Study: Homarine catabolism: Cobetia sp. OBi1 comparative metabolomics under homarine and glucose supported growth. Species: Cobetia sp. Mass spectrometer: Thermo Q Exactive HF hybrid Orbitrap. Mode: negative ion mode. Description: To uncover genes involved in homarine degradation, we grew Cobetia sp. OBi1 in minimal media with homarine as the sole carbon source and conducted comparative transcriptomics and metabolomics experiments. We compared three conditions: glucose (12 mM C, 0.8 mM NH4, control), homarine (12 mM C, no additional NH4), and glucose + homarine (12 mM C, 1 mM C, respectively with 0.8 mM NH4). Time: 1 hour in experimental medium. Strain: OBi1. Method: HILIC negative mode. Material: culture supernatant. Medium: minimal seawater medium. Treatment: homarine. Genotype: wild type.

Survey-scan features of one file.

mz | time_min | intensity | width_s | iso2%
200.997 | 14.45 | 9.3e4 | 18 | -
96.008 | 14.47 | 8.2e4 | 14 | -
339.201 | 14.47 | 7.2e4 | 12 | -
225.089 | 14.47 | 7.1e4 | 12 | -
185.010 | 14.47 | 4.8e4 | 9 | -
61.001 | 14.50 | 2.6e5 | 17 | -
135.035 | 14.52 | 6.3e4 | 17 | -
172.970 | 14.53 | 4.6e4 | 19 | -
61.017 | 14.55 | 1.4e5 | 13 | -
227.123 | 14.55 | 7.7e4 | 9 | -
71.013 | 14.55 | 6.6e4 | 23 | -
215.082 | 14.56 | 6.2e4 | 14 | -
238.949 | 14.58 | 6.3e4 | 16 | -
297.154 | 14.58 | 5.1e4 | 15 | -
152.035 | 14.59 | 7.1e4 | 59 | -
126.904 | 14.61 | 9.0e4 | 14 | -
165.041 | 14.64 | 4.4e4 | 6 | -
239.088 | 14.66 | 3.9e4 | 10 | -
61.027 | 14.67 | 7.0e4 | 9 | -
93.018 | 14.67 | 6.1e4 | 10 | -
298.914 | 14.67 | 5.5e4 | 7 | -
159.011 | 14.69 | 5.8e4 | 14 | -
190.073 | 14.71 | 9.3e4 | 29 | -
227.202 | 14.71 | 6.4e4 | 10 | -
105.045 | 14.72 | 2.1e5 | 20 | -
107.043 | 14.72 | 2.0e5 | 16 | -
150.067 | 14.72 | 1.9e5 | 22 | -
93.008 | 14.72 | 9.4e4 | 17 | -
185.083 | 14.72 | 8.7e4 | 7 | -
61.026 | 14.72 | 8.3e4 | 8 | -
146.024 | 14.72 | 7.2e4 | 4 | -
186.078 | 14.74 | 1.5e5 | 17 | -
177.078 | 14.74 | 1.2e5 | 19 | -
258.922 | 14.74 | 1.0e5 | 49 | -
72.992 | 14.74 | 7.5e4 | 7 | -
100.003 | 14.74 | 5.7e4 | 8 | -
165.078 | 14.74 | 5.2e4 | 11 | -
141.000 | 14.75 | 3.0e5 | 108 | -
195.992 | 14.75 | 1.5e5 | 14 | -
112.985 | 14.75 | 5.3e4 | 9 | -
123.993 | 14.75 | 4.5e4 | 15 | -
130.040 | 14.77 | 2.6e5 | 21 | -
160.051 | 14.77 | 1.1e5 | 14 | -
185.010 | 14.77 | 4.5e4 | 16 | -
136.948 | 14.78 | 6.2e4 | 21 | -
121.051 | 14.80 | 2.8e5 | 21 | -
293.177 | 14.80 | 6.7e4 | 24 | -
227.122 | 14.81 | 6.4e4 | 8 | -
96.984 | 14.81 | 5.5e4 | 11 | -
165.041 | 14.81 | 4.8e4 | 7 | -
65.013 | 14.83 | 3.7e5 | 6 | -
131.036 | 14.83 | 3.1e5 | 12 | -
82.029 | 14.83 | 2.9e5 | 13 | -
134.035 | 14.83 | 2.8e5 | 9 | -
118.040 | 14.83 | 2.5e5 | 29 | -
65.997 | 14.83 | 2.5e5 | 10 | -
122.035 | 14.83 | 2.4e5 | 17 | -
66.009 | 14.83 | 2.2e5 | 5 | -
124.051 | 14.83 | 1.9e5 | 11 | -
125.035 | 14.83 | 1.2e5 | 15 | -
152.046 | 14.83 | 1.0e5 | 22 | -
173.083 | 14.83 | 8.3e4 | 18 | -
108.056 | 14.83 | 8.1e4 | 13 | -
140.046 | 14.83 | 7.5e4 | 7 | -
164.046 | 14.83 | 7.4e4 | 14 | -
93.018 | 14.83 | 5.8e4 | 15 | -
120.019 | 14.83 | 4.3e4 | 10 | -
108.019 | 14.85 | 1.4e5 | 26 | -
96.056 | 14.85 | 9.7e4 | 19 | -
146.035 | 14.85 | 7.5e4 | 20 | -
202.073 | 14.85 | 7.5e4 | 13 | -
61.027 | 14.85 | 7.4e4 | 13 | -
96.008 | 14.85 | 7.0e4 | 37 | -
216.089 | 14.85 | 6.8e4 | 13 | -
135.031 | 14.85 | 5.5e4 | 10 | -
91.980 | 14.85 | 3.9e4 | 7 | -
215.082 | 14.88 | 5.1e4 | 6 | -
157.051 | 14.89 | 2.6e5 | 19 | -
61.002 | 14.89 | 1.4e5 | 6 | -
116.025 | 14.89 | 1.4e5 | 9 | -
159.011 | 14.89 | 7.9e4 | 6 | -
227.202 | 14.89 | 6.6e4 | 23 | -
239.088 | 14.89 | 6.0e4 | 10 | -
93.034 | 14.91 | 2.7e5 | 42 | -
473.284 | 14.91 | 1.2e5 | 10 | -
284.268 | 14.91 | 1.1e5 | 72 | -
212.017 | 14.93 | 8.9e4 | 9 | -
117.091 | 14.93 | 6.7e4 | 51 | -
156.894 | 14.94 | 5.4e4 | 8 | -
215.082 | 14.96 | 5.9e4 | 15 | -
61.009 | 14.97 | 2.0e5 | 21 | -
162.893 | 14.97 | 7.6e4 | 9 | -
135.035 | 14.97 | 5.8e4 | 6 | -
197.958 | 14.97 | 4.1e4 | 16 | -
100.985 | 14.99 | 2.6e5 | 194 | -
61.026 | 14.99 | 7.5e4 | 15 | -
158.016 | 14.99 | 7.0e4 | 17 | -
82.960 | 14.99 | 6.4e4 | 12 | -
170.028 | 14.99 | 5.2e4 | 15 | -
102.019 | 14.99 | 4.7e4 | 7 | -
190.975 | 14.99 | 4.4e4 | 6 | -
144.975 | 15.00 | 6.5e4 | 20 | -
138.987 | 15.02 | 6.1e4 | 28 | -
143.071 | 15.03 | 7.3e4 | 14 | -
61.005 | 15.03 | 6.0e4 | 9 | -
198.023 | 15.03 | 4.8e4 | 14 | -
123.924 | 15.05 | 3.9e4 | 7 | -
68.013 | 15.07 | 4.0e5 | 5 | -
65.013 | 15.07 | 3.5e5 | 5 | -
136.051 | 15.07 | 3.1e5 | 6 | -
92.024 | 15.07 | 3.0e5 | 7 | -
148.051 | 15.07 | 2.9e5 | 6 | -
163.062 | 15.07 | 2.8e5 | 7 | -
81.045 | 15.07 | 2.7e5 | 10 | -
66.009 | 15.07 | 2.4e5 | 8 | -
122.035 | 15.07 | 2.3e5 | 8 | -
107.024 | 15.07 | 2.0e5 | 7 | -
149.046 | 15.07 | 1.5e5 | 25 | -
65.997 | 15.07 | 1.3e5 | 7 | -
173.083 | 15.07 | 1.1e5 | 7 | -
144.056 | 15.07 | 8.7e4 | 54 | -
216.089 | 15.07 | 7.7e4 | 8 | -
202.074 | 15.07 | 7.6e4 | 5 | -
116.025 | 15.07 | 7.2e4 | 6 | -
138.030 | 15.07 | 5.8e4 | 11 | -
139.050 | 15.07 | 5.2e4 | 8 | -
122.024 | 15.08 | 2.5e5 | 7 | -
61.009 | 15.08 | 2.3e5 | 34 | -
61.027 | 15.08 | 8.4e4 | 13 | -
128.035 | 15.08 | 6.0e4 | 21 | -
133.051 | 15.10 | 2.2e5 | 7 | -
93.008 | 15.10 | 1.1e5 | 11 | -
172.062 | 15.10 | 1.0e5 | 7 | -
187.062 | 15.10 | 9.8e4 | 16 | -
173.046 | 15.10 | 9.5e4 | 16 | -
160.051 | 15.10 | 9.1e4 | 13 | -
134.072 | 15.10 | 5.9e4 | 8 | -
110.024 | 15.10 | 4.5e4 | 10 | -
61.003 | 15.11 | 1.4e5 | 10 | -
118.008 | 15.11 | 8.3e4 | 52 | -
297.154 | 15.11 | 5.5e4 | 9 | -
293.176 | 15.13 | 6.4e4 | 20 | -
117.018 | 15.14 | 1.2e5 | 27 | -
72.992 | 15.14 | 7.6e4 | 12 | -
235.122 | 15.14 | 6.3e4 | 9 | -
119.061 | 15.14 | 5.6e4 | 6 | -
283.630 | 15.16 | 7.6e4 | 192 | -
256.946 | 15.16 | 5.5e4 | 29 | -
316.913 | 15.16 | 4.8e4 | 15 | -
237.125 | 15.17 | 8.0e4 | 8 | -
146.024 | 15.19 | 1.0e5 | 30 | -
96.056 | 15.19 | 8.3e4 | 39 | -
124.014 | 15.19 | 5.8e4 | 33 | -
94.992 | 15.21 | 3.8e5 | 87 | -
220.936 | 15.21 | 5.8e4 | 12 | -
172.970 | 15.21 | 5.5e4 | 12 | -
136.941 | 15.21 | 5.0e4 | 39 | -
136.948 | 15.22 | 5.2e4 | 19 | -
228.051 | 15.22 | 5.0e4 | 4 | -
115.003 | 15.24 | 7.5e4 | 11 | -
172.007 | 15.24 | 6.6e4 | 22 | -
224.039 | 15.24 | 4.7e4 | 20 | -
206.953 | 15.27 | 3.3e4 | 7 | -
61.027 | 15.28 | 7.0e4 | 10 | -
93.017 | 15.28 | 6.3e4 | 31 | -
108.056 | 15.30 | 6.3e4 | 15 | -
122.024 | 15.31 | 2.5e5 | 50 | -
61.001 | 15.31 | 2.2e5 | 8 | -
146.072 | 15.33 | 8.1e4 | 33 | -
133.984 | 15.33 | 6.9e4 | 21 | -
138.987 | 15.33 | 5.2e4 | 27 | -
170.028 | 15.33 | 4.4e4 | 6 | -
112.985 | 15.34 | 4.9e4 | 11 | -
123.990 | 15.36 | 6.2e4 | 16 | -
143.071 | 15.36 | 4.8e4 | 10 | -
99.008 | 15.36 | 4.3e4 | 7 | -
92.024 | 15.39 | 4.2e5 | 5 | -
148.051 | 15.39 | 3.7e5 | 10 | -
82.040 | 15.39 | 3.6e5 | 5 | -
163.062 | 15.39 | 3.6e5 | 19 | -
122.035 | 15.39 | 3.2e5 | 4 | -
95.024 | 15.39 | 2.5e5 | 5 | -
108.019 | 15.39 | 2.0e5 | 9 | -
99.019 | 15.39 | 1.7e5 | 7 | -
69.008 | 15.39 | 1.3e5 | 10 | -
172.062 | 15.39 | 1.1e5 | 20 | -
146.035 | 15.39 | 1.1e5 | 15 | -
119.024 | 15.39 | 9.5e4 | 29 | -
139.051 | 15.39 | 8.7e4 | 7 | -
112.040 | 15.39 | 6.9e4 | 13 | -
127.050 | 15.39 | 6.0e4 | 7 | -
123.019 | 15.39 | 4.7e4 | 6 | -
162.078 | 15.39 | 3.9e4 | 9 | -
223.987 | 15.41 | 6.8e4 | 6 | -
339.201 | 15.41 | 6.1e4 | 9 | -
220.936 | 15.41 | 5.4e4 | 8 | -
238.949 | 15.42 | 5.2e4 | 12 | -
256.946 | 15.42 | 5.0e4 | 11 | -
157.086 | 15.42 | 4.8e4 | 6 | -
134.960 | 15.42 | 4.4e4 | 20 | -
84.019 | 15.44 | 7.0e4 | 13 | -
165.041 | 15.44 | 4.3e4 | 7 | -
164.983 | 15.45 | 8.5e4 | 62 | -
100.039 | 15.45 | 7.8e4 | 27 | -
135.035 | 15.45 | 7.0e4 | 76 | -
63.961 | 15.45 | 6.1e4 | 23 | -
66.009 | 15.47 | 3.5e5 | 11 | -
121.040 | 15.47 | 1.5e5 | 11 | -
125.035 | 15.47 | 1.3e5 | 16 | -
67.029 | 15.47 | 1.2e5 | 53 | -
173.083 | 15.47 | 6.6e4 | 27 | -
235.122 | 15.48 | 6.5e4 | 26 | -
170.028 | 15.48 | 4.7e4 | 6 | -
105.045 | 15.50 | 3.7e5 | 5 | -
82.029 | 15.50 | 3.1e5 | 11 | -
189.078 | 15.50 | 1.7e5 | 7 | -
93.008 | 15.50 | 1.2e5 | 11 | -
72.992 | 15.50 | 7.8e4 | 14 | -
112.985 | 15.50 | 4.9e4 | 7 | -
100.003 | 15.50 | 4.7e4 | 16 | -
61.027 | 15.52 | 7.9e4 | 17 | -
99.008 | 15.53 | 4.0e4 | 9 | -
188.954 | 15.55 | 5.2e4 | 8 | -
102.055 | 15.56 | 8.5e4 | 35 | -
157.086 | 15.56 | 4.7e4 | 9 | -
61.004 | 15.59 | 6.5e4 | 4 | -
185.010 | 15.59 | 6.3e4 | 8 | -
131.036 | 15.61 | 2.3e5 | 6 | -
190.073 | 15.61 | 7.3e4 | 7 | -
136.948 | 15.61 | 6.7e4 | 16 | -
152.046 | 15.61 | 5.4e4 | 14 | -
152.035 | 15.62 | 5.8e4 | 24 | -
197.958 | 15.62 | 4.9e4 | 7 | -
133.051 | 15.64 | 2.4e5 | 6 | -
198.954 | 15.64 | 1.9e5 | 34 | -
90.009 | 15.64 | 1.5e5 | 11 | -
173.046 | 15.64 | 1.1e5 | 9 | -
116.024 | 15.64 | 1.1e5 | 10 | -
161.046 | 15.64 | 8.5e4 | 15 | -
110.043 | 15.64 | 7.0e4 | 10 | -
146.072 | 15.64 | 6.4e4 | 15 | -
117.928 | 15.64 | 5.9e4 | 6 | -
110.024 | 15.64 | 4.4e4 | 7 | -
61.017 | 15.66 | 1.9e5 | 7 | -
61.027 | 15.67 | 7.4e4 | 17 | -
227.116 | 15.70 | 8.9e4 | 7 | -
137.035 | 15.70 | 8.5e4 | 15 | -
165.078 | 15.70 | 6.1e4 | 7 | -
172.007 | 15.70 | 5.9e4 | 10 | -
61.002 | 15.72 | 1.8e5 | 15 | -
188.954 | 15.72 | 5.5e4 | 32 | -
68.024 | 15.72 | 4.6e4 | 7 | -
61.036 | 15.75 | 7.0e4 | 27 | -
227.119 | 15.76 | 8.7e4 | 21 | -
144.056 | 15.78 | 1.1e5 | 9 | -
117.928 | 15.79 | 7.2e4 | 41 | -
256.947 | 15.83 | 6.6e4 | 24 | -
63.961 | 15.87 | 6.6e4 | 20 | -
339.201 | 15.87 | 5.5e4 | 7 | -
99.008 | 15.87 | 4.5e4 | 5 | -
152.035 | 15.89 | 6.3e4 | 20 | -
123.985 | 15.89 | 4.5e4 | 18 | -
100.039 | 15.90 | 7.6e4 | 15 | -
212.018 | 15.92 | 9.5e4 | 20 | -
200.997 | 15.92 | 7.2e4 | 84 | -
136.948 | 15.92 | 6.5e4 | 11 | -
197.958 | 15.92 | 5.0e4 | 13 | -
112.985 | 15.93 | 6.7e4 | 22 | -
222.915 | 15.97 | 6.0e4 | 9 | -
172.970 | 15.97 | 5.4e4 | 19 | -
110.043 | 15.98 | 5.2e4 | 7 | -
122.967 | 16.00 | 6.8e4 | 6 | -
172.007 | 16.00 | 5.4e4 | 9 | -
138.987 | 16.01 | 6.4e4 | 15 | -
146.035 | 16.03 | 6.5e4 | 6 | -
214.934 | 16.03 | 4.0e4 | 7 | -
237.125 | 16.04 | 6.5e4 | 23 | -
63.961 | 16.04 | 4.8e4 | 11 | -
100.003 | 16.04 | 4.3e4 | 7 | -
140.965 | 16.06 | 1.9e5 | 114 | -
154.947 | 16.06 | 4.5e4 | 8 | -
115.003 | 16.06 | 4.2e4 | 17 | -
131.036 | 16.07 | 2.8e5 | 7 | -
146.024 | 16.07 | 9.2e4 | 123 | -
133.984 | 16.07 | 7.0e4 | 45 | -
96.984 | 16.07 | 3.9e4 | 7 | -
161.083 | 16.09 | 5.8e4 | 7 | -
143.071 | 16.09 | 4.9e4 | 5 | -
71.013 | 16.11 | 5.5e4 | 9 | -
134.960 | 16.11 | 5.2e4 | 8 | -
209.009 | 16.12 | 3.9e5 | 12 | -
61.027 | 16.12 | 9.2e4 | 20 | -
173.083 | 16.14 | 9.4e4 | 20 | -
133.040 | 16.14 | 9.2e4 | 30 | -
140.046 | 16.14 | 7.4e4 | 7 | -
131.036 | 16.15 | 3.6e5 | 5 | -
130.040 | 16.15 | 3.2e5 | 6 | -
118.040 | 16.15 | 2.8e5 | 5 | -
157.051 | 16.15 | 2.7e5 | 13 | -
122.035 | 16.15 | 2.5e5 | 8 | -
159.067 | 16.15 | 2.0e5 | 14 | -
165.019 | 16.15 | 1.9e5 | 15 | -
186.078 | 16.15 | 1.8e5 | 6 | -
216.089 | 16.15 | 1.1e5 | 15 | -
184.063 | 16.15 | 8.8e4 | 11 | -
119.024 | 16.15 | 7.5e4 | 9 | -
201.078 | 16.15 | 7.4e4 | 9 | -
183.067 | 16.15 | 7.1e4 | 12 | -
127.050 | 16.15 | 5.6e4 | 10 | -
293.176 | 16.18 | 7.8e4 | 7 | -
164.046 | 16.18 | 4.9e4 | 4 | -
123.916 | 16.20 | 3.7e4 | 7 | -
211.068 | 16.21 | 4.6e4 | 12 | -
93.017 | 16.23 | 4.6e4 | 10 | -
172.007 | 16.25 | 6.4e4 | 10 | -
298.914 | 16.25 | 4.8e4 | 19 | -
61.003 | 16.28 | 1.4e5 | 6 | -
339.200 | 16.29 | 2.8e5 | 4 | -
235.122 | 16.29 | 1.1e5 | 10 | -
227.202 | 16.29 | 6.5e4 | 7 | -
63.961 | 16.29 | 6.1e4 | 6 | -
101.035 | 16.29 | 4.8e4 | 22 | -
237.125 | 16.35 | 8.1e4 | 32 | -
61.004 | 16.35 | 7.9e4 | 9 | -
172.970 | 16.35 | 7.0e4 | 18 | -
95.979 | 16.39 | 2.2e5 | 11 | -
157.011 | 16.39 | 1.2e5 | 25 | -
215.083 | 16.39 | 6.8e4 | 34 | -
165.078 | 16.39 | 6.6e4 | 25 | -
139.051 | 16.39 | 5.7e4 | 9 | -
112.039 | 16.39 | 5.2e4 | 7 | -
122.035 | 16.40 | 4.1e5 | 4 | -
134.035 | 16.40 | 4.0e5 | 4 | -
82.029 | 16.40 | 3.8e5 | 5 | -
105.045 | 16.40 | 3.8e5 | 4 | -
171.067 | 16.40 | 3.4e5 | 4 | -
121.051 | 16.40 | 3.3e5 | 5 | -
130.040 | 16.40 | 3.2e5 | 3 | -
95.024 | 16.40 | 3.2e5 | 6 | -
107.024 | 16.40 | 3.1e5 | 4 | -
133.051 | 16.40 | 3.1e5 | 4 | -
150.067 | 16.40 | 3.1e5 | 7 | -
90.009 | 16.40 | 3.0e5 | 5 | -
118.040 | 16.40 | 2.9e5 | 4 | -
157.051 | 16.40 | 2.8e5 | 4 | -
147.067 | 16.40 | 2.6e5 | 4 | -
111.055 | 16.40 | 2.5e5 | 8 | -
175.062 | 16.40 | 2.4e5 | 7 | -
186.078 | 16.40 | 2.4e5 | 9 | -
149.046 | 16.40 | 2.1e5 | 6 | -
124.051 | 16.40 | 2.0e5 | 15 | -
108.019 | 16.40 | 2.0e5 | 5 | -
93.008 | 16.40 | 1.8e5 | 4 | -
111.019 | 16.40 | 1.7e5 | 7 | -
119.024 | 16.40 | 1.7e5 | 3 | -
138.067 | 16.40 | 1.6e5 | 10 | -
187.062 | 16.40 | 1.5e5 | 6 | -
173.083 | 16.40 | 1.5e5 | 3 | -
67.029 | 16.40 | 1.4e5 | 19 | -
152.046 | 16.40 | 1.2e5 | 11 | -
134.072 | 16.40 | 1.2e5 | 30 | -
84.019 | 16.40 | 1.0e5 | 11 | -
164.046 | 16.40 | 1.0e5 | 8 | -
146.035 | 16.40 | 9.8e4 | 7 | -
69.008 | 16.40 | 9.7e4 | 15 | -
138.030 | 16.40 | 9.2e4 | 7 | -
166.062 | 16.40 | 9.0e4 | 9 | -
127.050 | 16.40 | 8.3e4 | 6 | -
140.046 | 16.40 | 8.1e4 | 6 | -
120.019 | 16.40 | 7.3e4 | 14 | -
117.091 | 16.40 | 6.3e4 | 16 | -
185.083 | 16.42 | 9.2e4 | 7 | -
61.027 | 16.42 | 8.6e4 | 20 | -
135.067 | 16.42 | 8.1e4 | 6 | -
159.011 | 16.43 | 5.5e4 | 21 | -
138.940 | 16.43 | 5.3e4 | 11 | -
214.934 | 16.43 | 5.1e4 | 9 | -
141.000 | 16.45 | 3.1e5 | 35 | -
112.985 | 16.45 | 7.3e4 | 35 | -
123.983 | 16.45 | 5.4e4 | 7 | -
188.954 | 16.46 | 1.0e5 | 11 | -
184.063 | 16.46 | 7.6e4 | 13 | -
72.992 | 16.48 | 6.7e4 | 15 | -
61.036 | 16.49 | 7.1e4 | 20 | -
61.001 | 16.51 | 2.9e5 | 9 | -
152.035 | 16.51 | 7.1e4 | 24 | -
90.009 | 16.54 | 2.3e5 | 5 | -
154.947 | 16.54 | 8.4e4 | 15 | -
172.007 | 16.54 | 6.4e4 | 19 | -
170.028 | 16.56 | 6.1e4 | 11 | -
133.040 | 16.57 | 8.6e4 | 7 | -
127.050 | 16.57 | 8.4e4 | 22 | -
191.094 | 16.57 | 6.9e4 | 7 | -
117.928 | 16.59 | 5.1e4 | 14 | -
152.983 | 16.59 | 4.6e4 | 6 | -
61.009 | 16.60 | 1.5e5 | 48 | -
101.035 | 16.60 | 8.4e4 | 12 | -
162.960 | 16.60 | 4.4e4 | 10 | -
61.036 | 16.63 | 6.8e4 | 9 | -
82.960 | 16.63 | 6.4e4 | 6 | -
